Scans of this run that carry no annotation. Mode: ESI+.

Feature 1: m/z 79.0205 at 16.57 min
```
46.994=20,
51.161=3,
60.973=6,
61.010=5,
62.017=18,
63.997=100,
67.992=8,
79.019=8
```

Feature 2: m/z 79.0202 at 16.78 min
```
46.995=5,
48.973=26,
61.012=10,
62.019=20,
62.989=18,
63.997=100,
79.021=46
```

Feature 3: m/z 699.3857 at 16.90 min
```
70.063=12,
143.021=6,
265.018=5,
290.218=8,
306.855=5,
315.104=11,
324.863=6,
334.942=6,
349.885=8,
407.275=15,
408.275=11,
470.929=6,
473.194=8,
503.243=23,
553.335=30,
562.757=10,
568.713=6,
573.698=7,
578.522=5,
578.741=5,
697.331=6,
699.388=100
```

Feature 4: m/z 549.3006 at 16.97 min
```
80.947=16,
98.059=7,
104.992=45,
119.012=10,
141.922=13,
215.106=8,
227.123=9,
233.114=10,
276.931=9,
278.888=10,
298.916=8,
315.905=5,
344.870=5,
358.836=5,
376.191=12,
379.172=100,
379.222=7,
380.178=21,
383.136=10,
507.371=5,
537.285=11,
549.299=18
```

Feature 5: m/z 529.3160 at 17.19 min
```
85.102=12,
89.060=16,
90.979=11,
124.079=12,
145.078=12,
170.095=16,
209.948=13,
235.060=12,
278.144=8,
308.992=7,
312.047=15,
354.866=9,
529.314=100
```

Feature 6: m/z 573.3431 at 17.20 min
```
59.048=11,
71.084=23,
82.945=10,
107.048=11,
170.971=8,
172.042=13,
183.104=5,
208.932=10,
215.120=6,
239.873=5,
247.041=12,
291.230=9,
301.166=9,
368.910=6,
385.227=6,
437.184=6,
494.698=6,
495.260=8,
504.316=12,
573.343=100
```

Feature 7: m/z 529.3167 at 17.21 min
```
45.034=9,
99.044=7,
102.042=4,
106.985=5,
132.049=7,
133.088=8,
183.105=5,
229.155=5,
259.089=5,
291.232=7,
317.176=5,
443.117=6,
464.848=3,
529.318=100
```

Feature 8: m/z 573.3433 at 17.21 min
```
64.976=10,
82.947=6,
89.059=7,
111.039=7,
132.103=13,
133.087=15,
155.066=6,
164.929=8,
169.085=11,
171.061=7,
204.150=9,
217.083=13,
226.892=8,
227.955=11,
242.080=5,
266.975=9,
267.097=7,
306.856=9,
320.255=7,
347.171=17,
350.850=11,
367.191=11,
382.174=5,
447.321=16,
463.254=8,
463.275=10,
552.306=8,
573.343=100
```

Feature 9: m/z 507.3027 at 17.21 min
```
85.100=9,
89.059=8,
103.054=5,
112.049=6,
128.959=6,
136.060=6,
142.942=8,
175.034=8,
177.052=4,
180.100=5,
197.118=7,
205.044=6,
417.218=5,
418.882=5,
451.227=9,
464.250=6,
496.261=4,
505.370=5,
507.304=100
```

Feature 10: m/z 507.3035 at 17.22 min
```
73.064=4,
85.100=5,
89.062=10,
90.977=9,
91.055=9,
98.036=12,
184.893=7,
199.094=7,
205.193=10,
214.089=5,
216.919=8,
325.236=5,
464.418=7,
467.312=5,
483.272=4,
505.317=5,
507.304=100
```

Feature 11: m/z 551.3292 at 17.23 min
```
77.038=3,
98.035=9,
124.081=6,
155.074=3,
165.116=5,
171.059=6,
186.088=5,
187.094=5,
189.093=4,
199.094=5,
200.099=3,
213.102=6,
215.092=3,
217.131=5,
230.064=6,
288.921=4,
301.861=6,
346.861=6,
346.910=6,
436.053=4,
478.201=3,
551.327=100
```

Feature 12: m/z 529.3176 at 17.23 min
```
111.115=5,
120.081=6,
133.088=12,
139.074=7,
185.889=3,
191.109=4,
209.120=7,
223.910=6,
227.126=10,
260.885=4,
271.156=5,
287.145=8,
288.152=5,
310.148=7,
337.261=4,
396.046=5,
465.281=6,
486.259=5,
507.277=4,
514.568=8,
529.317=100
```

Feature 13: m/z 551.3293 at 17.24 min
```
57.068=9,
112.054=9,
117.095=6,
133.090=10,
139.014=13,
147.121=10,
156.955=11,
178.114=5,
192.957=8,
194.115=8,
199.092=7,
213.109=4,
284.848=6,
287.149=13,
289.251=7,
365.301=6,
398.798=5,
413.306=9,
451.234=7,
465.263=8,
549.478=9,
549.515=8,
551.333=100
```

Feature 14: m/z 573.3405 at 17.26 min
```
58.074=10,
80.948=9,
89.059=7,
90.977=8,
102.068=9,
109.101=7,
126.055=3,
135.001=7,
170.082=7,
172.933=8,
177.116=10,
207.098=7,
215.090=6,
242.923=4,
247.204=6,
309.882=4,
359.209=4,
359.823=8,
375.249=7,
413.105=9,
433.247=7,
489.740=5,
567.304=10,
573.344=100
```

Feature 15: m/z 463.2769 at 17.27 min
```
57.069=9,
62.980=7,
71.084=6,
88.977=4,
89.063=5,
106.950=4,
117.068=4,
121.067=7,
128.041=3,
133.088=5,
143.032=4,
144.927=2,
165.092=2,
189.102=3,
199.025=4,
209.124=3,
210.127=4,
230.157=3,
260.142=2,
267.921=4,
327.190=2,
331.675=3,
333.187=3,
349.153=3,
385.297=5,
405.210=2,
417.254=2,
463.276=100
```

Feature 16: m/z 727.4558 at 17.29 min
```
80.949=10,
101.058=8,
140.959=5,
142.057=6,
155.068=8,
156.082=9,
164.009=5,
185.081=8,
213.110=3,
220.938=5,
221.140=7,
283.154=5,
320.965=8,
364.828=4,
396.764=7,
419.224=4,
435.215=10,
456.724=4,
515.805=7,
548.234=5,
589.379=5,
641.345=4,
648.344=7,
651.715=3,
655.359=5,
681.078=4,
727.458=100
```

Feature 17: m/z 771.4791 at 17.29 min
```
69.070=10,
87.029=14,
90.979=8,
97.024=13,
127.036=9,
158.966=7,
164.921=10,
164.980=7,
167.980=8,
184.071=11,
184.105=7,
195.003=33,
214.114=8,
215.090=8,
226.955=6,
259.122=9,
293.248=7,
402.859=7,
449.296=6,
462.873=7,
523.272=8,
551.829=8,
572.276=8,
685.368=10,
686.385=10,
745.679=8,
769.678=8,
771.480=100
```

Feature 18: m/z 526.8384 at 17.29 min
```
85.101=63,
89.060=100,
93.070=63,
119.084=55,
136.061=69,
156.073=49,
157.043=73,
158.966=55,
177.110=35,
187.948=80,
208.932=57,
247.211=37,
248.207=43,
262.143=47,
264.929=45,
270.979=29,
271.147=51,
309.188=39,
327.201=37,
353.963=63,
466.905=31,
467.402=37,
468.215=27,
469.817=37,
525.327=35
```

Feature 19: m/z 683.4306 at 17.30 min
```
80.948=8,
85.065=7,
142.059=10,
194.115=8,
288.919=9,
304.858=7,
336.853=8,
338.169=13,
405.780=5,
410.240=9,
445.175=8,
563.254=9,
597.317=7,
598.325=9,
671.718=6,
683.430=100
```

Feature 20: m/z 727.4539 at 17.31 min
```
52.999=8,
90.977=6,
120.965=6,
127.037=10,
139.080=8,
155.068=7,
184.889=8,
186.086=5,
199.096=7,
213.111=7,
216.926=9,
223.002=7,
240.241=7,
258.885=8,
273.133=4,
287.150=4,
344.914=6,
347.170=5,
353.155=6,
374.297=5,
375.203=5,
449.255=7,
452.129=6,
504.827=6,
641.352=8,
642.350=8,
658.639=4,
727.454=100
```

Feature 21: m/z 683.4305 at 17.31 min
```
80.947=7,
82.943=7,
111.041=8,
137.133=5,
139.073=6,
142.062=4,
158.962=5,
165.108=5,
184.108=8,
243.130=4,
288.001=3,
301.156=3,
352.173=3,
388.853=4,
391.192=5,
482.835=3,
487.235=3,
558.295=3,
597.321=3,
598.339=3,
649.506=4,
683.430=100
```

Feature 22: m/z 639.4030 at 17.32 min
```
85.100=13,
99.044=14,
155.070=12,
156.075=17,
164.922=9,
171.063=14,
199.099=17,
215.086=10,
219.932=10,
224.943=13,
232.091=11,
296.086=10,
302.184=9,
315.177=6,
343.077=7,
349.196=12,
376.206=10,
392.318=5,
412.835=5,
460.903=7,
496.402=13,
509.125=10,
554.311=8,
578.030=12,
639.406=100
```

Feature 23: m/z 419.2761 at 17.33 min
```
45.031=18,
62.988=13,
83.085=13,
89.057=17,
90.977=11,
121.064=10,
142.058=7,
158.964=22,
188.112=12,
294.936=8,
306.860=7,
401.272=11,
403.324=7,
419.276=100
```

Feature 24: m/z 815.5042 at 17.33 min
```
112.049=6,
128.955=8,
142.062=5,
149.025=6,
156.079=5,
180.123=5,
199.047=5,
199.096=5,
226.949=4,
271.150=9,
273.129=6,
363.207=4,
391.197=10,
419.225=4,
440.187=5,
556.913=6,
571.815=7,
578.823=5,
599.779=6,
632.684=7,
684.061=4,
696.627=4,
707.703=4,
717.384=7,
729.403=7,
744.405=6,
794.533=6,
815.508=100
```

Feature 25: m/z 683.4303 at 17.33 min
```
68.022=3,
71.086=5,
83.010=8,
95.046=4,
98.034=5,
112.049=5,
126.067=5,
142.062=4,
185.082=4,
237.130=3,
309.169=6,
335.126=6,
344.914=3,
351.096=3,
377.156=4,
384.124=6,
390.848=3,
419.176=3,
419.233=3,
450.784=4,
540.285=3,
641.367=2,
681.586=2,
683.429=100
```

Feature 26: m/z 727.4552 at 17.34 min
```
72.082=4,
80.947=3,
83.011=3,
98.033=4,
99.116=3,
109.099=3,
164.919=3,
167.091=3,
186.086=3,
214.122=4,
215.085=3,
226.949=3,
237.165=3,
243.122=5,
269.033=3,
287.145=5,
356.847=3,
375.204=5,
404.226=3,
420.226=3,
464.788=4,
483.321=3,
505.743=3,
543.207=4,
589.522=3,
641.354=3,
715.391=3,
727.456=100
```

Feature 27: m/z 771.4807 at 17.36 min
```
67.052=7,
90.976=14,
95.047=7,
99.080=11,
112.050=10,
126.065=8,
135.030=8,
140.079=10,
142.059=10,
166.983=8,
170.091=16,
178.966=10,
179.006=19,
195.004=52,
226.951=13,
257.136=14,
273.974=10,
287.142=8,
415.239=7,
419.226=9,
435.183=10,
508.856=10,
523.266=8,
526.748=8,
685.377=8,
728.402=8,
769.670=9,
771.481=100
```

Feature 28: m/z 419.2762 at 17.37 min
```
71.085=5,
80.948=20,
90.976=16,
132.083=6,
135.117=6,
138.908=8,
158.962=6,
228.948=9,
419.278=100
```

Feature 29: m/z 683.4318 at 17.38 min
```
96.057=11,
98.040=9,
112.052=10,
114.053=9,
171.061=6,
183.097=8,
185.168=5,
199.098=6,
215.088=5,
216.917=8,
230.113=4,
258.955=13,
259.112=7,
294.943=4,
314.856=3,
342.839=5,
342.876=5,
410.875=9,
423.783=4,
540.751=5,
577.330=6,
597.332=4,
598.313=3,
624.432=4,
663.144=8,
683.432=100
```

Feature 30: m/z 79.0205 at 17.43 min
```
46.994=8,
48.972=5,
62.017=11,
63.997=100,
79.021=26
```

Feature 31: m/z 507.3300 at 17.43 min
```
58.064=12,
59.050=13,
89.060=9,
139.073=9,
155.066=8,
271.150=8,
276.809=5,
308.238=6,
332.006=7,
429.308=5,
490.344=14,
505.363=5,
507.328=100
```

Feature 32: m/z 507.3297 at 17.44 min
```
52.998=6,
59.048=11,
70.063=8,
109.099=7,
112.074=7,
161.133=9,
169.140=10,
195.123=9,
202.068=8,
228.173=5,
449.248=4,
507.329=100
```

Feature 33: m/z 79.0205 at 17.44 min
```
45.986=9,
46.960=5,
46.993=4,
58.988=10,
60.480=3,
60.972=11,
61.011=16,
62.018=11,
62.989=8,
63.997=100,
64.975=7,
79.020=74
```

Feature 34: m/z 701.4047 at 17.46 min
```
83.087=10,
90.978=21,
141.098=10,
149.021=12,
156.951=5,
158.968=9,
192.957=16,
212.995=9,
220.128=12,
226.951=24,
233.035=11,
233.976=9,
238.955=9,
292.937=15,
315.103=9,
318.816=6,
333.055=9,
357.217=5,
381.168=8,
410.299=7,
531.276=14,
555.335=11,
563.515=12,
699.387=7,
699.507=10,
701.403=100
```

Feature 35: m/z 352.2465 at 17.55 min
```
79.001=6,
80.947=9,
81.018=100,
81.068=8,
85.027=8,
94.028=14,
97.102=5,
99.064=8,
102.998=4,
108.046=8,
110.108=6,
111.064=6,
116.071=5,
123.069=7,
125.120=5,
136.072=9,
143.021=8,
150.088=7,
157.055=5,
158.964=6,
165.018=4,
165.111=33,
180.098=9,
192.098=6,
194.115=60,
210.110=29,
217.924=7,
236.927=7
```

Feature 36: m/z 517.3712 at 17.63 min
```
81.023=5,
144.011=8,
156.953=11,
176.066=15,
177.115=9,
189.101=16,
195.002=6,
256.162=7,
349.226=4,
361.021=5,
429.231=7,
482.216=10,
517.369=100
```

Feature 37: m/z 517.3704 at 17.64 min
```
81.017=11,
90.976=10,
93.071=8,
189.109=11,
203.993=8,
215.136=7,
236.131=10,
250.156=5,
276.916=5,
325.273=10,
357.247=7,
398.912=10,
517.370=100
```

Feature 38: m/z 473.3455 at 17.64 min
```
117.026=4,
137.065=10,
218.914=5,
226.949=7,
228.936=6,
230.112=9,
272.182=7,
294.900=5,
295.245=8,
309.961=4,
339.198=6,
349.172=5,
403.283=5,
434.223=13,
473.345=100
```

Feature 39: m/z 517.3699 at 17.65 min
```
91.980=6,
102.053=7,
123.004=8,
128.952=13,
136.065=8,
203.179=6,
218.939=5,
280.211=4,
325.270=4,
517.372=100
```

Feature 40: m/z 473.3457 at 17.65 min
```
90.977=4,
117.091=6,
216.103=5,
226.951=4,
227.140=8,
263.275=5,
264.174=9,
308.902=7,
342.077=5,
350.169=5,
386.173=6,
473.343=100
```

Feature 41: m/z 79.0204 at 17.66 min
```
45.986=7,
48.973=13,
61.011=6,
62.019=19,
62.989=14,
63.997=100,
65.479=8,
79.021=19
```

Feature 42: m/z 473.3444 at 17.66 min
```
81.029=5,
81.074=8,
90.976=7,
96.081=10,
112.048=8,
176.994=9,
191.077=6,
200.952=7,
214.121=7,
229.156=5,
390.188=4,
438.771=9,
455.154=6,
473.345=100
```

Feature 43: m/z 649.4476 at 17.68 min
```
70.065=8,
72.079=6,
81.018=4,
90.975=8,
90.988=7,
194.111=11,
226.952=6,
229.149=7,
242.925=8,
276.902=7,
295.240=5,
304.856=6,
313.269=7,
328.833=6,
401.178=4,
435.242=5,
441.319=8,
508.134=4,
510.390=4,
511.001=5,
580.074=4,
640.050=4,
649.449=100
```

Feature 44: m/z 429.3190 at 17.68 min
```
73.047=5,
82.947=6,
90.977=23,
102.057=5,
149.123=5,
156.955=10,
158.950=6,
158.964=20,
162.943=3,
224.944=7,
231.946=3,
277.101=6,
293.138=3,
295.153=4,
307.713=6,
350.237=5,
361.178=4,
371.159=4,
383.230=6,
429.319=100
```

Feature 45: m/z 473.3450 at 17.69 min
```
72.044=4,
80.951=4,
118.085=6,
134.018=3,
142.074=4,
200.954=3,
260.162=4,
267.980=6,
339.238=2,
346.956=4,
397.723=4,
473.344=100
```

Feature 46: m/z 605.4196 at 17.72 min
```
89.062=7,
90.978=15,
123.040=5,
128.953=11,
136.064=6,
150.068=10,
158.102=11,
245.887=9,
306.808=7,
419.234=7,
513.134=5,
603.300=12,
605.422=100
```

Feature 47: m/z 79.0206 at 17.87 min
```
45.986=6,
46.994=16,
48.973=7,
59.976=5,
62.017=5,
62.990=4,
63.997=100,
65.001=3,
65.992=12,
69.481=7,
70.063=2
```

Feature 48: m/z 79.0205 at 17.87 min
```
45.006=3,
46.993=5,
48.973=8,
61.011=10,
62.019=17,
62.989=5,
63.020=5,
63.998=100,
64.996=9,
65.478=15,
74.484=6,
77.037=8,
79.020=35
```

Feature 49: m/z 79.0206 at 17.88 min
```
46.144=4,
46.994=44,
47.063=4,
47.997=12,
48.973=19,
48.990=8,
51.025=11,
61.011=19,
62.017=6,
62.989=10,
63.016=9,
63.997=100,
65.963=8,
65.993=12,
68.502=11,
79.020=12
```

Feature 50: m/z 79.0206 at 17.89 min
```
46.994=31,
48.973=18,
49.617=5,
54.496=11,
59.976=14,
61.009=17,
62.989=28,
63.502=11,
63.633=5,
63.997=100,
64.969=11,
65.990=13,
72.935=10
```

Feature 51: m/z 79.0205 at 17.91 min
```
46.993=10,
48.973=13,
61.010=11,
62.017=7,
62.989=24,
63.997=100,
72.989=7,
79.020=80
```

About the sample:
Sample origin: Pseudomonas aeruginosa
Instrument: timsTOF Pro
Time: grown to OD600 about 2
Method: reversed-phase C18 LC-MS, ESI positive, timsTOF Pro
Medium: LB medium
Extract: methanol
Material: bacterial cell pellet
Strain: isolate CH2860
Project: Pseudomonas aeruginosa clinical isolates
